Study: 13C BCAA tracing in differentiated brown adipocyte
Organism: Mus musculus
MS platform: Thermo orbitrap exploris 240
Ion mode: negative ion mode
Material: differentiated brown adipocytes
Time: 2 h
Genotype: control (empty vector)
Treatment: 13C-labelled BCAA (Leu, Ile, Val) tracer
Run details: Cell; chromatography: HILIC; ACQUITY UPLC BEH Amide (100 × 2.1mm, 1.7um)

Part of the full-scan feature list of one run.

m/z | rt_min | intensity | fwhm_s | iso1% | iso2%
202.0643 | 2.85 | 1.1e5 | 5 | - | -
197.9423 | 2.85 | 1.0e5 | 22 | - | -
87.0173 | 2.85 | 9.6e4 | 10 | - | -
289.9022 | 2.85 | 8.4e4 | 9 | - | -
218.9887 | 2.85 | 8.0e4 | 11 | - | -
202.0998 | 2.85 | 7.3e4 | 9 | - | -
144.9674 | 2.86 | 4.1e5 | 27 | - | -
242.0438 | 2.86 | 4.0e5 | 10 | - | -
114.0197 | 2.86 | 3.1e5 | 11 | - | -
177.0227 | 2.86 | 3.0e5 | 22 | 12 | -
79.9573 | 2.86 | 1.7e5 | 26 | - | -
244.0407 | 2.86 | 1.5e5 | 10 | - | -
279.0100 | 2.86 | 1.4e5 | 22 | - | -
147.0663 | 2.86 | 1.2e5 | 24 | - | -
184.9858 | 2.86 | 8.1e4 | 30 | - | -
284.1071 | 2.86 | 7.8e4 | 12 | - | -
229.0204 | 2.88 | 2.0e5 | 26 | - | -
163.0400 | 2.88 | 1.5e5 | 8 | - | -
193.0256 | 2.88 | 9.3e4 | 33 | - | -
187.0194 | 2.88 | 8.9e4 | 15 | - | -
212.0412 | 2.88 | 7.4e4 | 22 | - | -
117.0194 | 2.89 | 5.3e5 | 13 | - | -
202.0727 | 2.89 | 3.3e5 | 17 | - | -
127.0013 | 2.89 | 2.1e5 | 18 | - | -
87.0146 | 2.89 | 1.1e5 | 6 | - | -
112.0041 | 2.91 | 2.2e5 | 28 | - | -
185.0223 | 2.91 | 2.2e5 | 16 | - | -
203.0869 | 2.91 | 1.4e5 | 16 | - | -
164.0214 | 2.92 | 3.2e5 | 45 | - | -
418.0690 | 2.92 | 1.5e5 | 10 | - | -
289.1018 | 2.92 | 1.5e5 | 9 | - | -
182.0129 | 2.92 | 9.1e4 | 11 | - | -
283.1037 | 2.95 | 5.0e5 | 11 | - | -
415.0944 | 2.95 | 7.9e4 | 9 | - | -
117.0194 | 2.96 | 5.8e5 | 4 | 6 | -
166.0146 | 2.96 | 1.5e5 | 14 | - | -
251.0151 | 2.96 | 1.3e5 | 22 | - | -
258.0833 | 2.97 | 1.3e5 | 11 | - | -
239.9702 | 2.97 | 1.2e5 | 34 | - | -
282.0095 | 2.97 | 8.6e4 | 10 | - | -
238.0934 | 2.99 | 1.0e5 | 10 | - | -
143.0714 | 2.99 | 9.5e4 | 15 | - | -
293.0548 | 2.99 | 8.9e4 | 7 | - | -
241.0930 | 3.00 | 1.4e5 | 11 | - | -
320.0738 | 3.00 | 1.3e5 | 9 | - | -
253.0315 | 3.00 | 1.1e5 | 50 | - | -
84.0091 | 3.02 | 4.2e5 | 28 | - | -
129.0194 | 3.02 | 3.2e5 | 24 | - | -
262.0570 | 3.02 | 2.0e5 | 25 | 15 | -
257.0782 | 3.02 | 1.8e5 | 8 | - | -
113.9914 | 3.02 | 1.5e5 | 20 | - | -
314.9280 | 3.02 | 1.2e5 | 15 | - | -
159.0299 | 3.03 | 7.0e5 | 22 | - | -
99.0088 | 3.03 | 4.4e5 | 24 | - | -
76.0396 | 3.03 | 4.2e5 | 9 | - | -
143.9915 | 3.03 | 1.8e5 | 17 | - | -
173.0819 | 3.03 | 1.3e5 | 11 | - | -
101.9809 | 3.03 | 9.4e4 | 25 | - | -
91.0400 | 3.04 | 2.0e5 | 11 | - | -
332.1467 | 3.04 | 1.3e5 | 11 | - | -
267.1086 | 3.04 | 1.1e5 | 11 | - | -
154.9474 | 3.04 | 1.1e5 | 16 | - | -
177.0405 | 3.06 | 1.0e6 | 26 | 7 | -
117.0558 | 3.06 | 5.0e5 | 8 | - | -
223.0201 | 3.06 | 2.0e5 | 18 | - | -
122.0725 | 3.06 | 2.0e5 | 7 | - | -
365.1173 | 3.06 | 1.8e5 | 7 | 22 | -
254.9612 | 3.06 | 1.5e5 | 16 | - | -
503.2071 | 3.06 | 1.2e5 | 7 | - | -
72.0091 | 3.06 | 1.0e5 | 26 | - | -
156.9986 | 3.06 | 9.3e4 | 35 | - | -
310.1161 | 3.06 | 9.0e4 | 10 | - | -
237.0437 | 3.06 | 7.4e4 | 9 | - | -
287.0862 | 3.07 | 6.6e5 | 14 | 16 | -
240.0362 | 3.07 | 5.4e5 | 59 | - | -
135.9452 | 3.07 | 4.6e5 | 35 | - | -
243.0962 | 3.07 | 3.0e5 | 13 | 17 | -
156.9909 | 3.07 | 2.7e5 | 22 | - | -
389.1150 | 3.07 | 2.4e5 | 9 | - | -
485.1601 | 3.07 | 1.6e5 | 9 | 25 | -
235.9738 | 3.07 | 1.6e5 | 21 | - | -
203.0232 | 3.07 | 1.4e5 | 22 | - | -
114.9363 | 3.07 | 8.2e4 | 30 | - | -
164.0023 | 3.07 | 7.5e4 | 7 | - | -
156.0051 | 3.07 | 7.0e4 | 27 | - | -
120.0569 | 3.08 | 4.3e5 | 19 | - | -
166.0145 | 3.08 | 2.0e5 | 8 | - | -
392.0895 | 3.08 | 1.8e5 | 9 | 21 | -
281.0892 | 3.08 | 9.3e4 | 11 | - | -
259.0438 | 3.08 | 7.1e4 | 21 | - | -
308.1158 | 3.10 | 5.9e5 | 9 | 8 | -
370.1075 | 3.10 | 5.7e5 | 11 | 17 | 6
204.0666 | 3.10 | 4.0e5 | 7 | 13 | -
190.0180 | 3.10 | 3.5e5 | 7 | 8 | -
158.0611 | 3.10 | 1.8e5 | 34 | 18 | -
403.0999 | 3.10 | 1.6e5 | 10 | - | -
309.1083 | 3.10 | 1.3e5 | 10 | - | -
202.0266 | 3.10 | 1.3e5 | 22 | - | -
99.0064 | 3.10 | 1.1e5 | 18 | - | -
163.0401 | 3.10 | 9.3e4 | 8 | - | -
